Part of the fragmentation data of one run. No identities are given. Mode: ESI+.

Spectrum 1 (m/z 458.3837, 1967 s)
> 73.0851 (18)
> 91.0551 (20)
> 95.1050 (5)
> 116.9870 (4)
> 127.0610 (14)
> 148.9581 (55)
> 166.9971 (45)
> 181.0511 (4)
> 204.1430 (7)
> 210.8000 (4)
> 221.0721 (50)
> 225.0180 (100)
> 226.8760 (19)
> 239.0681 (80)
> 281.0900 (11)
> 295.1220 (24)
> 299.1140 (61)
> 312.8420 (4)
> 355.0211 (4)
> 369.0751 (9)
> 381.1590 (8)
> 431.1000 (4)

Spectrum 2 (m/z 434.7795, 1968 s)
> 74.9960 (3)
> 83.9880 (6)
> 98.9810 (100)
> 102.1170 (16)
> 123.0730 (12)
> 144.9991 (5)
> 184.2270 (6)
> 201.9990 (26)
> 210.9970 (19)
> 212.8140 (8)
> 234.1800 (9)
> 284.1650 (3)
> 302.0390 (4)
> 325.7040 (3)
> 334.1470 (3)
> 334.9800 (7)
> 364.7910 (5)
> 376.1040 (3)
> 406.7511 (3)

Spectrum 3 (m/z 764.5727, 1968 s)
> 86.0080 (8)
> 93.0020 (6)
> 109.0280 (7)
> 138.9000 (4)
> 143.1041 (4)
> 146.9500 (10)
> 184.0101 (100)
> 185.0330 (15)
> 185.9910 (20)
> 194.9330 (9)
> 203.1451 (9)
> 483.4240 (7)
> 494.2570 (5)
> 527.4070 (5)
> 552.4160 (10)
> 582.3100 (5)
> 582.8240 (4)
> 608.2860 (4)
> 619.6320 (5)
> 624.5710 (23)
> 641.6010 (32)
> 706.4230 (6)

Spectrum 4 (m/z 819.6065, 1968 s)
> 86.1190 (6)
> 184.1400 (100)
> 185.0220 (50)
> 186.0051 (45)
> 187.0231 (12)

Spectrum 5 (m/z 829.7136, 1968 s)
> 86.1150 (5)
> 184.0390 (100)
> 185.0240 (7)
> 252.1381 (4)
> 253.2061 (4)
> 264.2661 (29)
> 265.2880 (18)
> 619.6541 (3)
> 631.6580 (20)
> 646.5710 (5)
> 649.6461 (8)

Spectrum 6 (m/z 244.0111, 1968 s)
> 54.9421 (78)
> 58.0130 (3)
> 73.0270 (27)
> 83.0461 (100)
> 84.8810 (3)
> 95.0120 (3)
> 112.0340 (4)
> 129.9060 (4)
> 131.9350 (3)
> 160.0680 (10)
> 188.0280 (3)
> 216.0770 (12)
> 226.2161 (4)

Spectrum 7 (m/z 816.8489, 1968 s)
> 86.9480 (100)
> 88.0330 (80)
> 89.0780 (8)
> 99.9880 (5)
> 264.2550 (10)
> 265.2550 (7)
> 615.7051 (10)
> 739.6331 (3)
> 798.7410 (12)

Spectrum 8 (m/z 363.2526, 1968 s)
> 56.9660 (30)
> 81.0171 (3)
> 123.1480 (5)
> 149.0090 (100)
> 250.9821 (12)

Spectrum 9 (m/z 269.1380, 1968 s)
> 54.9380 (44)
> 56.9850 (61)
> 58.0371 (13)
> 69.1010 (14)
> 71.0530 (44)
> 80.9740 (14)
> 83.0770 (9)
> 97.0130 (16)
> 99.0320 (100)
> 100.1000 (59)
> 103.0761 (12)
> 109.0980 (19)
> 123.0820 (13)
> 135.0800 (9)
> 144.0621 (12)
> 148.9920 (8)
> 158.1071 (41)
> 175.0271 (9)
> 195.9771 (9)
> 199.9370 (9)
> 228.2031 (18)
> 253.2450 (10)

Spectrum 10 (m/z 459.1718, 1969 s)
> 56.9240 (9)
> 70.9560 (9)
> 72.9460 (12)
> 74.0010 (11)
> 91.0220 (12)
> 119.0031 (9)
> 149.1281 (37)
> 159.0860 (64)
> 167.0070 (39)
> 168.1080 (17)
> 215.9750 (8)
> 221.0211 (32)
> 222.0621 (36)
> 224.9861 (52)
> 226.0320 (42)
> 227.0060 (14)
> 239.0270 (40)
> 240.0500 (36)
> 295.9820 (14)
> 298.9920 (24)
> 300.0190 (40)
> 383.3580 (100)

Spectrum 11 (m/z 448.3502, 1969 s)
> 71.0641 (27)
> 72.9890 (10)
> 73.9660 (14)
> 85.0990 (17)
> 91.0950 (25)
> 98.9040 (11)
> 149.0331 (100)
> 150.0210 (42)
> 166.9350 (22)
> 168.0490 (15)
> 168.8820 (12)
> 171.1200 (12)
> 177.0851 (10)
> 199.0900 (10)
> 327.7811 (9)
> 329.1861 (12)
> 359.9450 (12)
> 360.7281 (17)
> 361.1880 (25)
> 362.0780 (63)
> 412.9520 (16)
> 413.3970 (10)

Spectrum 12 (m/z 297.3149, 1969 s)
> 54.9481 (46)
> 56.9761 (46)
> 68.8990 (16)
> 71.0431 (16)
> 72.9980 (32)
> 81.0701 (27)
> 86.9860 (9)
> 91.0700 (22)
> 93.0011 (9)
> 95.0291 (15)
> 97.0090 (20)
> 111.1181 (13)
> 120.9841 (10)
> 132.9750 (17)
> 209.0940 (8)
> 224.9160 (35)
> 226.0090 (21)
> 226.9281 (100)
> 229.0690 (14)
> 280.8150 (13)
> 281.1900 (8)
> 283.0270 (23)

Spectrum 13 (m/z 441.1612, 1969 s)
> 58.9450 (30)
> 71.0390 (8)
> 81.0620 (8)
> 88.0690 (19)
> 95.1310 (9)
> 99.0190 (100)
> 99.9460 (72)
> 102.0950 (26)
> 117.1050 (8)
> 123.1180 (20)
> 127.0851 (7)
> 143.0820 (8)
> 265.2800 (11)
> 352.8630 (34)
> 354.0980 (7)
> 356.0171 (8)
> 357.8370 (17)
> 371.1010 (8)
> 371.6750 (36)
> 382.2610 (21)
> 383.1741 (7)
> 399.9431 (24)

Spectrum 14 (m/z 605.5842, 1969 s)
> 67.0730 (5)
> 68.9810 (7)
> 71.0050 (6)
> 81.1050 (11)
> 83.1070 (10)
> 85.0981 (6)
> 95.0870 (19)
> 97.0780 (10)
> 109.1450 (8)
> 121.1471 (5)
> 135.0740 (6)
> 149.0841 (4)
> 151.0590 (3)
> 264.3210 (11)
> 265.2860 (18)
> 267.2050 (6)
> 272.2900 (5)
> 299.2310 (79)
> 345.9610 (3)
> 346.3790 (100)
> 570.5701 (67)
> 605.5770 (75)

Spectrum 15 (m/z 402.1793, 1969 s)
> 73.0161 (12)
> 91.0620 (16)
> 99.1030 (100)
> 100.0060 (28)
> 129.0821 (15)
> 149.0410 (36)
> 150.0871 (13)
> 167.0411 (20)
> 171.1030 (43)
> 185.0510 (14)
> 221.0260 (37)
> 221.9700 (58)
> 225.0540 (84)
> 226.0320 (92)
> 226.9700 (17)
> 239.0500 (49)
> 240.1010 (63)
> 295.0521 (19)
> 296.1520 (85)
> 299.1660 (16)
> 300.1910 (43)
> 314.1390 (20)

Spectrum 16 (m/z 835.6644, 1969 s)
> 86.0800 (9)
> 146.9740 (4)
> 184.0641 (100)
> 184.9691 (13)
> 652.6400 (49)
> 776.6450 (26)

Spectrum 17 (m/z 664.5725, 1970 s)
> 175.0110 (4)
> 395.1931 (8)
> 414.6870 (4)
> 439.2241 (9)
> 440.1760 (16)
> 495.3010 (39)
> 495.8820 (4)
> 496.3370 (100)
> 498.7671 (5)
> 513.8701 (3)
> 540.8840 (7)
> 551.3600 (21)
> 552.4050 (88)
> 607.3611 (7)
> 608.4600 (51)
> 622.9150 (5)
> 647.5580 (27)

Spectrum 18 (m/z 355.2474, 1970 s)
> 56.9131 (20)
> 71.0280 (4)
> 72.9961 (63)
> 82.9491 (4)
> 90.9930 (55)
> 95.0330 (7)
> 109.1040 (5)
> 121.1490 (4)
> 123.1021 (6)
> 147.1030 (6)
> 149.0631 (6)
> 151.0860 (5)
> 165.0831 (6)
> 193.1341 (4)
> 197.0981 (4)
> 220.9940 (7)
> 231.1040 (5)
> 249.1450 (24)
> 267.0781 (15)
> 268.9700 (15)
> 277.0970 (8)
> 285.0010 (100)

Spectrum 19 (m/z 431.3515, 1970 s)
> 56.9940 (11)
> 68.9190 (11)
> 70.9590 (14)
> 73.1050 (17)
> 90.9971 (19)
> 98.9721 (6)
> 135.0191 (8)
> 150.8941 (21)
> 165.1140 (21)
> 165.8801 (10)
> 167.0280 (100)
> 179.0121 (9)
> 189.1071 (11)
> 193.0401 (16)
> 203.0140 (7)
> 207.1630 (23)
> 217.1900 (12)
> 221.0291 (11)
> 357.4311 (7)
> 360.2910 (11)
> 361.0930 (44)
> 413.4450 (7)

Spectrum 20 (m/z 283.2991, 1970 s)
> 54.9530 (11)
> 88.0741 (39)
> 142.0820 (100)

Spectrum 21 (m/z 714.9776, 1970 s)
> 355.7600 (36)
> 382.7360 (19)
> 383.6610 (95)
> 398.8030 (24)
> 424.8330 (18)
> 425.9090 (97)
> 439.7420 (17)
> 440.7431 (33)
> 466.7880 (19)
> 467.9580 (64)
> 481.8170 (13)
> 482.7650 (38)
> 509.9170 (100)
> 510.4661 (19)
> 513.9120 (60)
> 520.8160 (20)
> 525.9291 (18)
> 541.9011 (39)
> 563.7640 (18)
> 577.9570 (95)
> 590.8431 (22)
> 604.9920 (58)

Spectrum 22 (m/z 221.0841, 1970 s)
> 69.0891 (3)
> 72.9860 (22)
> 75.0350 (5)
> 90.9721 (18)
> 92.9680 (9)
> 109.0620 (3)
> 121.0980 (5)
> 135.0120 (5)
> 139.0270 (3)
> 149.0030 (100)
> 177.0461 (7)
> 208.7880 (4)
> 209.1450 (5)

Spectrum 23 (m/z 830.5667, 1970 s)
> 86.1140 (7)
> 146.9030 (7)
> 184.0840 (100)
> 184.9810 (11)
> 264.1040 (10)
> 265.2250 (8)
> 282.2940 (3)
> 625.5780 (3)
> 632.7340 (8)
> 647.5370 (43)
> 771.5740 (14)
> 830.5610 (7)

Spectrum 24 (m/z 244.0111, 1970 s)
> 54.9590 (10)
> 69.0370 (53)
> 72.9961 (9)
> 83.0250 (10)
> 97.1210 (15)
> 101.0460 (5)
> 110.9050 (3)
> 112.1070 (3)
> 114.0221 (4)
> 115.0480 (100)
> 123.0550 (4)
> 129.1521 (5)
> 135.9520 (3)
> 145.9330 (4)
> 159.9191 (5)
> 161.0500 (4)
> 161.9151 (20)
> 163.9550 (4)
> 169.2101 (4)
> 172.0491 (4)
> 188.0100 (5)
> 217.8850 (11)

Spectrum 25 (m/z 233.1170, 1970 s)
> 59.0280 (85)
> 68.9741 (35)
> 80.9500 (40)
> 82.9730 (39)
> 100.0090 (52)
> 104.9530 (34)
> 107.1150 (50)
> 119.0071 (32)
> 121.0190 (48)
> 130.9150 (36)
> 135.0980 (52)
> 145.1521 (43)
> 159.1431 (43)
> 161.0071 (44)
> 162.9411 (38)
> 173.1260 (35)
> 177.0390 (95)
> 177.8890 (36)
> 187.2031 (62)
> 191.1640 (100)
> 215.1630 (54)
> 218.9751 (34)

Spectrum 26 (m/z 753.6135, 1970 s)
> 184.0300 (100)
> 185.0500 (27)
> 186.0630 (12)
> 570.5560 (5)

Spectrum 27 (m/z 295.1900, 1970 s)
> 57.0171 (15)
> 73.0751 (25)
> 91.0480 (25)
> 137.0940 (4)
> 148.9910 (3)
> 221.1860 (6)
> 225.0690 (100)
> 226.9840 (15)
> 249.1610 (4)
> 277.1990 (4)
> 295.1870 (6)

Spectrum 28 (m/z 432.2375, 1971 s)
> 68.9420 (5)
> 107.0660 (3)
> 119.1210 (100)
> 128.9510 (5)
> 135.0580 (29)
> 147.1011 (3)
> 167.0721 (4)
> 397.4160 (3)

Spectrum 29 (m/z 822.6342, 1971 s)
> 86.0881 (8)
> 184.0251 (100)
> 185.0101 (3)
> 640.6010 (3)
> 641.5900 (20)
> 765.6050 (20)

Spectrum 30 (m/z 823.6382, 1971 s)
> 86.0800 (4)
> 184.0611 (100)
> 185.0350 (12)
> 642.6220 (16)
> 766.6481 (12)

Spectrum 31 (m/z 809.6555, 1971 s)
> 86.0220 (7)
> 147.0060 (6)
> 184.0800 (100)
> 185.0181 (13)
> 604.6260 (4)
> 626.5441 (20)
> 750.6200 (14)

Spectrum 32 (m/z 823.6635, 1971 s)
> 86.0681 (14)
> 146.8880 (5)
> 184.0560 (91)
> 185.1440 (12)
> 640.7150 (100)
> 764.6981 (53)

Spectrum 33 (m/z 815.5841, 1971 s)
> 183.8680 (100)

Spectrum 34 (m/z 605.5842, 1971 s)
> 66.9451 (9)
> 68.9330 (10)
> 70.9451 (16)
> 81.0120 (11)
> 83.0651 (12)
> 84.0980 (5)
> 85.1160 (8)
> 95.0200 (21)
> 109.1181 (13)
> 111.1520 (5)
> 135.1660 (6)
> 265.3320 (6)
> 266.3030 (100)
> 284.2631 (7)
> 299.2620 (44)
> 300.2680 (34)
> 340.2690 (26)
> 346.2910 (47)
> 347.3061 (55)
> 535.2160 (5)
> 571.5881 (81)
> 588.5530 (76)

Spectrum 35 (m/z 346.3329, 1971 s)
> 56.9250 (76)
> 57.9100 (30)
> 66.9611 (31)
> 81.0550 (66)
> 83.0730 (100)
> 86.0571 (25)
> 86.9530 (26)
> 93.0590 (34)
> 95.1080 (84)
> 96.0640 (27)
> 99.0451 (99)
> 109.0691 (37)
> 120.9810 (64)
> 129.0230 (25)
> 135.0870 (37)
> 149.0660 (41)
> 150.0470 (27)
> 199.2360 (30)
> 202.1610 (24)
> 246.1670 (24)
> 328.2951 (48)
> 329.1100 (32)

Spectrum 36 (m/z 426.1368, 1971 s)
> 58.9220 (8)
> 69.0110 (7)
> 71.0340 (8)
> 84.9480 (10)
> 97.0770 (7)
> 101.0150 (29)
> 109.1201 (10)
> 175.1961 (9)
> 210.1261 (10)
> 228.9280 (44)
> 229.2550 (13)
> 270.9151 (38)
> 292.2780 (8)
> 343.2700 (7)
> 348.9401 (22)
> 354.7451 (11)
> 355.6801 (100)
> 356.2071 (14)
> 383.9860 (22)
> 384.4090 (19)
> 408.0621 (7)
> 409.3140 (7)

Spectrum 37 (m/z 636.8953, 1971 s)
> 266.0740 (19)
> 338.0400 (18)
> 339.2360 (21)
> 340.2801 (22)
> 385.6981 (21)
> 386.8221 (18)
> 402.0990 (17)
> 413.9771 (39)
> 429.6620 (42)
> 429.9850 (35)
> 430.9051 (24)
> 443.7891 (24)
> 472.0301 (25)
> 485.0391 (20)
> 485.6711 (43)
> 486.8201 (24)
> 513.9280 (48)
> 528.9980 (20)
> 539.8201 (27)
> 582.3820 (20)
> 596.0050 (26)
> 619.7360 (100)

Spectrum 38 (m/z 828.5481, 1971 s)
> 86.1110 (6)
> 146.9400 (3)
> 183.9870 (86)
> 184.9910 (7)
> 252.3010 (20)
> 264.2420 (100)
> 282.2240 (10)
> 384.3230 (5)
> 618.6901 (12)
> 630.7080 (52)
> 632.6871 (10)
> 645.5311 (21)
> 648.6780 (14)
> 769.5281 (6)

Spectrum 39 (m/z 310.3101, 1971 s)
> 54.9720 (8)
> 58.9400 (60)
> 59.9640 (14)
> 69.0200 (28)
> 71.0021 (11)
> 80.9830 (12)
> 82.9751 (21)
> 95.0040 (18)
> 97.0540 (18)
> 100.0931 (7)
> 101.0660 (100)
> 111.0830 (16)
> 114.0261 (8)
> 121.0460 (14)
> 123.0311 (13)
> 123.9820 (10)
> 163.0340 (9)
> 225.1031 (8)
> 250.2691 (7)
> 265.1850 (9)
> 275.3340 (11)
> 292.3600 (9)

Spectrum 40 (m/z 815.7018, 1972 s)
> 183.9170 (100)

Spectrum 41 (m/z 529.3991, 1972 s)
> 86.0830 (4)
> 102.1230 (8)
> 184.0240 (100)
> 511.3990 (17)

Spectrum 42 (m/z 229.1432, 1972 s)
> 54.9750 (14)
> 57.0010 (6)
> 67.0020 (4)
> 69.0411 (28)
> 71.0300 (3)
> 72.9630 (4)
> 83.0760 (7)
> 88.0250 (12)
> 95.0741 (7)
> 97.1220 (5)
> 99.0841 (4)
> 100.0281 (100)
> 108.0770 (9)
> 114.1050 (20)
> 115.1330 (9)
> 141.9451 (3)
> 147.1100 (3)
> 151.0050 (8)
> 173.0981 (3)
> 183.0770 (5)

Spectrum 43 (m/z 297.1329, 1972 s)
> 54.9230 (31)
> 57.0050 (34)
> 69.0481 (21)
> 70.9980 (14)
> 72.9330 (30)
> 75.0160 (8)
> 81.0101 (25)
> 83.1190 (14)
> 85.0780 (14)
> 91.0460 (25)
> 97.0270 (13)
> 109.0920 (9)
> 111.0441 (9)
> 121.1301 (10)
> 138.9850 (10)
> 181.0161 (11)
> 225.1440 (33)
> 226.1280 (16)
> 227.0051 (100)
> 229.0150 (13)
> 280.9800 (18)
> 283.0001 (27)

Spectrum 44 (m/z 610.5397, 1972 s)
> 73.0410 (7)
> 97.0611 (5)
> 123.1580 (5)
> 221.1081 (12)
> 256.1930 (7)
> 263.2170 (7)
> 266.1590 (6)
> 284.1950 (16)
> 284.7870 (10)
> 298.3721 (6)
> 298.9931 (6)
> 311.1931 (11)
> 313.3770 (36)
> 326.4010 (8)
> 337.3411 (18)
> 339.4000 (18)
> 354.9640 (57)
> 497.2601 (6)
> 574.8571 (5)
> 575.5920 (40)
> 592.6151 (100)
> 593.2090 (9)

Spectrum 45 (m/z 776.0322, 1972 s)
> 146.8121 (15)
> 184.1180 (11)
> 402.9411 (9)
> 403.9041 (9)
> 443.7121 (8)
> 470.8730 (14)
> 471.7120 (11)
> 513.7640 (30)
> 517.8851 (26)
> 525.6510 (10)
> 539.9041 (12)
> 545.9570 (12)
> 555.9290 (12)
> 567.0070 (11)
> 581.8710 (15)
> 608.9141 (12)
> 614.5660 (10)
> 654.6661 (100)
> 655.4501 (13)
> 718.6990 (7)
> 719.0040 (11)
> 761.1041 (9)

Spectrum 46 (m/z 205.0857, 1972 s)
> 54.8961 (24)
> 87.9400 (29)
> 91.0120 (17)
> 93.9770 (14)
> 105.1000 (14)
> 108.1401 (30)
> 110.0990 (19)
> 119.0390 (34)
> 119.9310 (30)
> 124.9600 (14)
> 132.9620 (60)
> 134.9150 (19)
> 146.1350 (14)
> 148.9740 (59)
> 150.0500 (100)
> 160.1711 (36)
> 163.1920 (14)
> 163.8290 (22)
> 164.9741 (21)
> 178.0250 (31)
> 188.0411 (38)
> 192.0141 (14)

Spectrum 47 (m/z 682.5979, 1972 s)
> 81.0680 (7)
> 142.1120 (7)
> 183.0910 (9)
> 264.1010 (9)
> 383.2701 (66)
> 437.3921 (31)
> 439.4590 (26)
> 439.8490 (8)
> 465.2960 (19)
> 465.7300 (9)
> 493.4670 (100)
> 497.2391 (10)
> 521.1960 (8)
> 521.5060 (11)
> 552.3480 (8)
> 553.3050 (10)
> 570.5120 (8)
> 609.4660 (23)
> 611.4880 (7)
> 626.4001 (12)
> 664.7640 (14)
> 665.3271 (15)

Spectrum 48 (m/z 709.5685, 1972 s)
> 184.0560 (6)
> 263.1601 (4)
> 527.4330 (3)
> 541.6801 (7)
> 563.7731 (3)
> 585.6661 (4)
> 597.4501 (64)
> 653.5131 (100)
> 664.5000 (4)

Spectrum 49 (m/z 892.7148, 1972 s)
> 86.1200 (16)
> 146.9080 (20)
> 184.1030 (100)
> 624.5110 (3)
> 687.6390 (22)
> 709.5980 (52)
> 710.0280 (3)
> 833.6470 (26)

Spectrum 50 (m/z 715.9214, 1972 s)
> 184.0461 (25)
> 356.9180 (17)
> 357.7050 (28)
> 384.7780 (24)
> 385.7140 (74)
> 399.7820 (24)
> 400.7510 (46)
> 426.8830 (42)
> 427.8140 (68)
> 442.9970 (28)
> 468.6990 (18)
> 469.8430 (62)
> 484.9601 (22)
> 511.8890 (100)
> 515.8480 (47)
> 522.8670 (20)
> 523.2601 (16)
> 543.9140 (22)
> 564.8171 (24)
> 579.8600 (82)
> 592.9400 (40)
> 607.0291 (52)

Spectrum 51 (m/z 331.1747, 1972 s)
> 54.8921 (5)
> 57.0040 (13)
> 71.0390 (6)
> 72.9510 (7)
> 81.0040 (5)
> 85.0310 (3)
> 91.0340 (7)
> 94.9790 (9)
> 99.0660 (100)
> 108.0400 (10)
> 109.0411 (4)
> 123.0781 (6)
> 149.0110 (6)
> 149.9391 (3)
> 161.0470 (3)
> 176.9530 (8)
> 228.9370 (9)
> 229.2710 (4)
> 270.8810 (16)
> 271.2150 (7)
> 275.0120 (4)
> 313.2151 (5)

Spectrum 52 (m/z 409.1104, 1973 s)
> 56.9361 (11)
> 68.9991 (14)
> 70.9600 (6)
> 95.0100 (10)
> 101.0061 (10)
> 109.0450 (4)
> 111.0580 (4)
> 120.9411 (3)
> 123.0280 (5)
> 137.1070 (4)
> 229.0081 (88)
> 231.0130 (3)
> 247.1161 (4)
> 270.9781 (100)
> 279.1221 (5)
> 312.8220 (5)
> 349.1301 (8)
> 352.9550 (7)
> 373.2640 (5)
> 374.3881 (3)
> 380.8120 (4)
> 391.4391 (13)

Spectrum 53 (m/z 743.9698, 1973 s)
> 86.0880 (8)
> 184.0681 (100)
> 185.0291 (8)
> 286.2330 (80)
> 414.8120 (11)
> 428.7331 (4)
> 429.7070 (6)
> 456.0930 (3)
> 456.7751 (13)
> 490.9731 (3)
> 496.8730 (3)
> 498.5531 (6)
> 498.9640 (6)
> 513.7321 (7)
> 514.0751 (6)
> 540.0310 (4)
> 540.8250 (17)
> 541.2220 (12)
> 545.8301 (5)
> 621.7661 (4)
> 622.8620 (19)

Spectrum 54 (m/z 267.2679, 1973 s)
> 55.0040 (15)
> 56.9911 (100)
> 67.0140 (11)
> 68.9910 (22)
> 71.0140 (10)
> 81.0510 (16)
> 83.0680 (13)
> 95.0680 (16)
> 98.9451 (20)
> 105.0310 (10)
> 109.1240 (23)
> 111.1191 (12)
> 119.0580 (11)
> 121.1340 (19)
> 123.1590 (20)
> 132.9840 (15)
> 149.0730 (25)
> 151.0211 (10)
> 153.1340 (15)
> 164.9450 (13)
> 179.1520 (18)
> 249.0550 (14)

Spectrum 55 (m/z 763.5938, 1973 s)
> 86.0750 (4)
> 184.1371 (100)
> 185.0851 (31)
> 186.0540 (17)

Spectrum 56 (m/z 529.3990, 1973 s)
> 85.9520 (4)
> 102.0970 (8)
> 103.1231 (4)
> 105.0810 (27)
> 123.0800 (4)
> 184.0650 (100)
> 185.0420 (27)
> 264.2431 (3)
> 347.3570 (6)
> 369.1690 (17)
> 474.2461 (5)
> 495.5430 (3)
> 512.3770 (31)
> 513.6121 (4)

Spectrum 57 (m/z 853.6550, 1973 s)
> 86.0710 (6)
> 184.1250 (100)
> 185.1100 (15)
> 670.7390 (5)
> 794.5660 (9)

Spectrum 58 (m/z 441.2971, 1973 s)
> 56.9780 (4)
> 80.9581 (3)
> 83.0330 (4)
> 95.0240 (6)
> 98.9940 (100)
> 109.1070 (4)
> 123.1200 (4)
> 135.0560 (4)
> 153.0190 (7)
> 159.1350 (13)
> 181.0120 (4)
> 315.1970 (6)
> 327.8931 (3)
> 329.0370 (5)
> 352.0730 (26)
> 381.1910 (10)
> 385.1951 (6)
> 441.2981 (77)

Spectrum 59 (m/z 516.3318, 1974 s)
> 88.1121 (15)
> 88.9750 (7)
> 89.9510 (10)
> 101.1310 (9)
> 110.8740 (6)
> 119.1240 (73)
> 121.0570 (8)
> 135.0591 (25)
> 147.1820 (8)
> 183.8020 (11)
> 244.9041 (7)
> 269.0271 (7)
> 284.7621 (10)
> 327.2720 (45)
> 355.3251 (100)
> 403.8900 (7)
> 404.2730 (10)
> 415.0870 (7)
> 415.4540 (9)
> 460.3921 (11)
> 498.1771 (19)
> 499.3150 (9)

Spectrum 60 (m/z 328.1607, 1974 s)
> 56.9171 (16)
> 69.0450 (8)
> 71.1040 (5)
> 72.9650 (8)
> 85.0780 (4)
> 90.0571 (4)
> 91.0740 (7)
> 95.0891 (10)
> 96.9550 (4)
> 99.0201 (19)
> 109.0611 (4)
> 123.0750 (5)
> 154.1320 (4)
> 202.1601 (4)
> 216.0191 (4)
> 221.1301 (70)
> 225.0200 (35)
> 226.8790 (4)
> 234.0750 (4)
> 239.1080 (100)
> 268.0831 (5)
> 311.1790 (4)

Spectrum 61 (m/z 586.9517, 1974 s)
> 354.8240 (41)
> 355.1930 (27)
> 359.0310 (22)
> 369.4550 (14)
> 369.9250 (38)
> 384.9271 (16)
> 386.1960 (16)
> 386.9131 (75)
> 397.0490 (30)
> 402.7721 (18)
> 428.6920 (100)
> 429.1480 (34)
> 438.7730 (41)
> 443.7300 (20)
> 453.9911 (15)
> 470.6960 (65)
> 471.0840 (60)
> 481.1790 (14)
> 485.6940 (15)
> 512.9141 (45)
> 555.0400 (59)
> 586.9431 (24)

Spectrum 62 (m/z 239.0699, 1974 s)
> 44.9251 (60)
> 56.9681 (60)
> 68.9980 (21)
> 70.9980 (16)
> 72.9830 (38)
> 80.9470 (16)
> 83.0820 (15)
> 85.0860 (18)
> 89.0670 (47)
> 91.0340 (76)
> 95.0320 (24)
> 97.0590 (18)
> 105.1300 (46)
> 109.0031 (28)
> 119.1010 (24)
> 123.0500 (45)
> 133.0820 (33)
> 137.0360 (18)
> 179.0870 (14)
> 202.9810 (16)
> 211.0610 (20)
> 220.9801 (100)

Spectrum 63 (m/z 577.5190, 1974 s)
> 67.0031 (48)
> 68.9781 (69)
> 71.0590 (55)
> 81.0901 (98)
> 85.0470 (71)
> 95.0380 (100)
> 97.1090 (83)
> 106.9961 (17)
> 109.0931 (80)
> 111.1521 (51)
> 121.1250 (24)
> 123.0720 (37)
> 135.1630 (36)
> 137.0860 (18)
> 149.0660 (28)
> 221.2720 (14)
> 237.2191 (16)
> 239.1190 (42)
> 247.2490 (21)
> 265.1650 (64)
> 521.3380 (17)
> 559.4300 (29)

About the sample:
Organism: Homo sapiens
Acquired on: Orbitrap Eclipse
Study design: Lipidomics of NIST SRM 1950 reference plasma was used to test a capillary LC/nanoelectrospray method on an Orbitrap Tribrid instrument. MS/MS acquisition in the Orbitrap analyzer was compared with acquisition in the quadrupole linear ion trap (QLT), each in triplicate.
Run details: method: MS/MS in quadrupole linear ion trap; material: plasma (NIST SRM 1950 reference material)
Dataset: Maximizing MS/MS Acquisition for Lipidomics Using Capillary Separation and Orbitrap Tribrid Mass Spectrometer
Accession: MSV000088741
